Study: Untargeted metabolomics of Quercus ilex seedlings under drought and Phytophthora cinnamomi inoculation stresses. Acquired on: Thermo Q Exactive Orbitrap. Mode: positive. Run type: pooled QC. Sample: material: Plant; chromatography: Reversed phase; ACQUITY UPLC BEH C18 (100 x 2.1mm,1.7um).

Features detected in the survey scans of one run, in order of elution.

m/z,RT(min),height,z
331.1874,9.14,1.9e6,1
338.2660,9.15,2.7e6,1
277.1795,9.16,9.4e6,1
161.0958,9.16,2.0e6,-
173.9846,9.17,2.7e6,-
261.1821,9.17,1.5e6,1
511.3386,9.18,2.5e6,1
437.1927,9.19,4.0e6,1
365.2656,9.19,2.0e6,1
118.0860,9.19,1.4e6,-
125.9860,9.20,8.6e6,-
369.2969,9.20,2.9e6,1
271.1664,9.22,1.6e6,1
249.1846,9.23,2.4e6,1
343.2950,9.23,4.5e6,1
478.3209,9.23,1.9e6,1
281.1720,9.23,1.8e6,1
345.2032,9.24,8.7e6,1
323.2212,9.24,4.5e6,1
365.2770,9.24,4.3e6,1
351.2865,9.25,6.1e6,1
657.3963,9.25,2.6e6,1
453.3356,9.26,5.4e6,1
389.2292,9.26,1.6e6,1
506.3834,9.26,1.5e6,1
339.2501,9.27,1.5e6,1
267.1563,9.27,2.7e6,1
219.1740,9.27,1.8e6,1
191.0852,9.28,5.0e6,1
277.1195,9.28,2.1e6,1
437.1927,9.29,1.4e6,1
221.1507,9.30,1.9e6,1
803.4539,9.30,3.8e6,1
473.3618,9.30,2.0e6,1
338.2659,9.32,6.7e6,1
318.3150,9.33,2.9e6,1
316.2242,9.33,2.2e6,1
351.2864,9.34,9.0e6,1
391.2448,9.36,6.8e6,1
289.1769,9.37,1.9e6,1
249.1845,9.37,1.7e6,1
313.2133,9.38,3.7e6,1
301.2134,9.39,1.4e6,-
162.9912,9.39,2.4e6,-
289.1535,9.40,4.0e6,1
267.1715,9.40,1.7e6,1
316.2243,9.43,2.1e6,1
317.1145,9.43,1.9e6,1
228.2682,9.43,4.1e6,1
90.9764,9.44,4.0e6,-
291.2291,9.44,1.4e6,1
278.2475,9.45,1.9e6,1
455.1588,9.45,1.7e6,1
305.2107,9.45,8.1e6,1
397.0951,9.46,1.5e6,1
351.0988,9.47,7.9e6,1
91.0540,9.47,2.3e6,-
647.2607,9.47,2.1e6,1
318.2399,9.47,6.4e6,1
289.1534,9.47,1.5e6,1
296.2581,9.48,1.5e6,-
316.2840,9.49,2.2e6,1
281.1720,9.50,4.9e6,1
613.2765,9.50,3.3e6,1
337.2345,9.50,1.8e6,-
259.1900,9.50,1.3e6,1
121.0281,9.50,2.5e6,-
317.1145,9.51,1.2e7,1
395.1372,9.51,3.6e6,1
310.2005,9.51,2.0e6,1
347.1331,9.51,1.5e6,1
363.1108,9.51,9.3e6,1
338.2318,9.51,5.4e6,1
310.2347,9.51,4.2e6,1
369.1278,9.51,3.8e6,1
324.2162,9.51,3.0e6,1
288.2531,9.51,2.2e6,1
293.2106,9.53,2.9e6,1
219.1739,9.53,1.3e6,-
374.3257,9.53,1.3e6,-
315.1925,9.54,5.1e6,1
125.9860,9.55,8.8e6,-
90.9764,9.55,4.1e6,-
91.0524,9.57,1.5e6,-
83.0815,9.57,1.3e6,-
383.2034,9.58,3.3e6,1
91.0542,9.58,2.7e6,-
93.0544,9.58,1.3e6,-
295.1666,9.58,1.8e6,1
497.3595,9.59,1.9e6,1
320.2556,9.60,1.3e7,1
280.2631,9.60,3.7e6,1
333.1729,9.60,1.9e6,1
222.1825,9.60,1.1e7,1
339.1898,9.60,1.3e6,1
293.2083,9.62,2.9e6,1
318.2399,9.69,1.2e7,1
647.3392,9.69,3.5e6,1
296.2580,9.69,2.8e6,1
431.2549,9.69,2.6e6,1
